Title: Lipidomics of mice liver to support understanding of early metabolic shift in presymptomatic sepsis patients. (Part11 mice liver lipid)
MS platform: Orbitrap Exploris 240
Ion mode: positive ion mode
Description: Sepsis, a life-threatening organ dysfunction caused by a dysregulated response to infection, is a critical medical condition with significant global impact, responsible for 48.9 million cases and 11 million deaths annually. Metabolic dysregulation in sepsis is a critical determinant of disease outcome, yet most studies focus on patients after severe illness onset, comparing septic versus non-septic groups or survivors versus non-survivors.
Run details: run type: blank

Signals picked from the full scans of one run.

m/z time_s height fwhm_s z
680.869 1262 1.9e5 6 -
696.846 1262 1.8e5 5 1
582.863 1262 1.7e5 5 -
497.480 1262 1.5e5 3 2
378.900 1262 1.5e5 7 -
440.870 1262 1.4e5 9 -
514.875 1262 1.4e5 6 -
832.821 1262 1.4e5 5 -
576.845 1262 1.2e5 5 -
900.809 1262 1.1e5 5 -
712.819 1262 1.1e5 5 -
644.832 1262 1.1e5 6 -
508.857 1262 1.1e5 6 -
854.813 1262 1.0e5 4 -
816.844 1262 1.0e5 7 -
686.821 1262 8.0e4 6 -
916.781 1262 7.6e4 4 1
780.806 1262 7.4e4 5 -
848.794 1262 7.2e4 6 1
1036.785 1262 7.2e4 4 -
1042.800 1262 7.0e4 5 -
622.841 1262 7.0e4 7 -
1110.789 1262 5.8e4 4 -
306.895 1262 5.4e4 9 -
890.781 1262 5.0e4 6 -
894.791 1262 5.0e4 5 -
1120.745 1262 5.0e4 5 -
560.871 1262 2.1e5 7 -
764.833 1262 1.5e5 7 -
776.804 1262 8.5e4 5 -
708.819 1262 8.5e4 5 -
884.831 1262 8.4e4 5 -
968.798 1262 7.8e4 5 -
618.834 1262 7.7e4 7 -
742.840 1262 7.3e4 5 -
844.790 1262 7.2e4 7 -
826.803 1262 6.8e4 5 -
549.860 1262 6.7e4 24 -
758.816 1262 6.5e4 7 -
912.776 1262 5.9e4 5 -
215.125 1262 5.5e4 11 -
1026.754 1262 5.0e4 5 -
220.935 1263 1.6e5 24 -
356.909 1263 1.5e5 8 -
504.859 1263 1.3e5 5 -
572.846 1263 1.2e5 5 -
640.833 1263 9.0e4 5 -
538.877 1263 6.9e4 8 -
822.793 1263 6.8e4 7 -
550.848 1263 6.6e4 7 -
810.828 1263 6.1e4 5 -
754.807 1263 6.0e4 8 -
958.769 1263 5.9e4 7 -
906.764 1263 5.2e4 5 2
962.778 1263 4.7e4 5 -
300.895 1264 1.7e5 7 -
368.883 1264 1.4e5 6 -
436.871 1264 1.3e5 6 -
232.908 1264 1.3e5 7 -
430.854 1264 9.3e4 10 -
470.890 1264 6.9e4 15 -
690.828 1264 6.7e4 6 -
606.865 1264 6.4e4 8 -
316.869 1264 5.7e4 5 -
674.852 1264 5.3e4 7 -
498.842 1264 7.3e4 6 -
566.830 1264 6.7e4 6 -
258.116 1264 5.9e4 12 -
482.860 1264 5.8e4 9 -
224.956 1264 5.6e4 12 -
554.853 1264 5.4e4 15 -
402.902 1265 7.4e4 20 -
634.815 1265 5.5e4 6 -
414.876 1265 5.1e4 7 -
770.786 1265 5.0e4 7 -
362.866 1266 1.2e5 13 -
306.852 1266 8.4e4 8 -
346.889 1266 6.9e4 7 -
278.901 1266 6.4e4 14 -
284.870 1266 5.6e4 9 -
513.843 1267 1.9e5 3 -
294.878 1270 1.3e5 18 -
486.867 1270 7.2e4 23 -
334.915 1273 9.8e4 32 -
526.432 1276 7.4e4 3 -
512.416 1276 7.0e4 3 -
570.458 1276 6.8e4 3 -
482.405 1276 6.7e4 3 -
556.442 1276 6.6e4 3 -
361.366 1276 6.0e4 3 -
614.484 1276 5.2e4 2 -
438.379 1276 4.9e4 3 -
513.843 1299 9.8e4 4 -
